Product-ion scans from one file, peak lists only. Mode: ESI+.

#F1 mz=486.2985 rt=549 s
[54.487;38  91.375;100  145.432;45  147.838;39  185.866;39  192.601;45  196.375;40  265.716;37]

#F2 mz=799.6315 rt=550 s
[184.074;100  185.077;10  186.079;5]

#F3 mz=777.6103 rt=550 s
[67.055;2  86.096;2  116.144;6  184.074;100  185.077;33  186.078;25  187.081;3  385.274;20  386.278;21  389.304;5  392.293;6  393.296;8  777.603;3]

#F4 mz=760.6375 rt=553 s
[86.097;2  184.074;100  185.077;3]

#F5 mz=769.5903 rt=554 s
[86.097;8  95.086;3  146.982;7  184.074;100  265.253;3  564.543;8  586.525;4  629.552;52  709.515;2  710.520;22  769.591;11]

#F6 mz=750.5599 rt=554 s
[88.112;100  184.074;87  185.077;36  186.078;41  187.081;9]

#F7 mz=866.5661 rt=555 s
[83.063;7  86.096;11  87.944;10  91.918;8  161.847;10  184.074;22  237.948;10  249.179;9  344.389;9  563.536;16  709.513;100  768.597;74]

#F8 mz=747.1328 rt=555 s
[184.074;100  185.077;5]

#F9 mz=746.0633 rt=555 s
[184.074;100]

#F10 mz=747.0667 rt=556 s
[86.097;2  184.074;100  185.077;4]

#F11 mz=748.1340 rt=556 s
[86.097;2  184.074;100  185.077;16  186.078;2]

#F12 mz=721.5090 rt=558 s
[59.061;8  86.097;2  184.074;100  185.077;13]

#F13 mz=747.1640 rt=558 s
[86.097;2  184.074;100  185.077;5]

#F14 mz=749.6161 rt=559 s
[86.097;3  88.112;3  184.074;100  185.077;36  186.078;27  187.082;3  749.616;5]

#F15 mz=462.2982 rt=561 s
[53.017;65  56.096;67  67.137;70  88.852;82  92.450;75  180.544;98  182.331;100  215.218;97]

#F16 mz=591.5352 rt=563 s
[71.086;17  83.915;14  95.086;14  104.015;15  109.101;15  137.104;15  140.019;13  213.119;15  291.091;16  304.789;14  568.834;15  591.527;100]

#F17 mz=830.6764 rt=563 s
[184.074;100  209.206;4  313.915;4  335.142;4  369.382;4  525.384;4  772.614;6]

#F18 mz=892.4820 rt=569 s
[129.967;9  184.074;42  223.070;12  404.102;13  426.852;11  513.064;14  772.524;100  829.163;12]

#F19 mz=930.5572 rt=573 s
[65.908;8  80.084;9  90.009;9  146.982;38  150.867;11  250.961;9  276.015;11  366.080;11  395.486;11  627.533;45  660.484;11  670.461;13  703.778;11  705.658;11  751.523;52  810.601;100]

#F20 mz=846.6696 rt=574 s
[81.070;3  184.074;100  222.282;2  249.842;2  568.321;2  629.741;2  660.605;4  661.602;40  699.286;3  788.613;11]

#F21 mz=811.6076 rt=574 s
[86.097;3  146.982;3  184.074;100  628.536;2]

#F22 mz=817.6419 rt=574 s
[184.074;100  185.077;33  186.078;19  633.582;15]

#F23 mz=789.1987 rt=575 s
[86.097;2  184.074;100  185.077;5]

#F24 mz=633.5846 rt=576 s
[95.086;19  195.958;18  259.889;19  306.048;17  346.006;18  359.788;18  486.332;23  516.499;18  633.579;100]

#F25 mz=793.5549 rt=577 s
[120.966;28  127.050;3  139.065;3  154.845;3  164.009;65  184.073;40  185.077;20  186.078;19  187.081;6  264.753;3  329.867;3  341.304;4  466.242;3  494.682;3  604.299;3  630.553;11  651.532;4  652.434;4  652.536;100  670.549;3  750.508;33  793.549;27]

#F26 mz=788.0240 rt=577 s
[86.097;2  184.074;100]

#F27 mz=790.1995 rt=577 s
[86.097;2  184.074;100  185.077;15  186.078;2]

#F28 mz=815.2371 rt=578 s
[86.097;2  184.074;100  185.077;6]

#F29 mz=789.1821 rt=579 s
[86.097;2  184.074;100  185.077;4]

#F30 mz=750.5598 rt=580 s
[88.112;100  164.008;4  184.073;4  377.705;2  707.495;8]

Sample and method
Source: Homo sapiens
MS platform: Thermo Q Exactive Orbitrap
Run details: extract: butanol-methanol (1:1); strain: LNCaP AI; method: positive polarity, reversed-phase C18; material: LNCaP AI cells; chromatography: Reversed phase; Acquity CSH C18 (100 x 2.1mm, 1.7um)
Data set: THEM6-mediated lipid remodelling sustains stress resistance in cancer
